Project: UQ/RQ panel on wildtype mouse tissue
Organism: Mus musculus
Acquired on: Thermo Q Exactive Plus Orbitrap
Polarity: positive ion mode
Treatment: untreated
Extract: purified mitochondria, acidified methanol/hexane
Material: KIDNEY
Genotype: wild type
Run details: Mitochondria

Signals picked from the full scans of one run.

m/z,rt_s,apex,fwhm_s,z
797.532,617,8.5e4,1,-
799.666,617,6.9e4,1,-
926.548,617,4.5e4,3,-
845.540,617,4.0e4,3,-
853.553,617,3.8e4,14,-
857.579,617,3.7e4,2,-
935.537,617,3.6e4,7,-
823.627,617,3.2e4,1,-
875.481,617,4.6e4,15,-
908.620,617,4.1e4,3,-
874.725,617,8.0e4,54,-
927.534,617,4.0e4,2,-
831.700,618,5.1e4,22,-
824.609,618,4.7e4,13,-
881.599,618,3.8e4,3,-
968.487,618,3.3e4,2,-
831.560,618,5.4e4,7,-
914.573,618,3.3e4,8,-
788.499,618,1.1e5,2,-
845.540,618,3.6e4,2,-
734.777,618,3.4e4,11,-
755.564,618,3.4e4,9,-
872.715,618,5.7e4,48,-
773.514,618,5.0e4,8,-
766.826,619,3.8e4,5,-
890.445,619,3.5e4,1,-
861.531,619,5.5e4,2,-
931.594,619,3.7e4,16,-
799.680,619,6.9e4,2,-
868.451,619,5.1e4,1,-
908.613,619,4.8e4,6,-
826.551,619,4.6e4,1,-
797.526,619,8.8e4,1,-
831.583,619,5.1e4,3,-
891.593,619,3.3e4,3,-
770.532,619,1.2e5,1,-
782.678,619,3.8e4,7,-
965.489,619,4.3e4,2,-
634.528,619,3.8e4,19,-
848.453,619,3.4e4,2,-
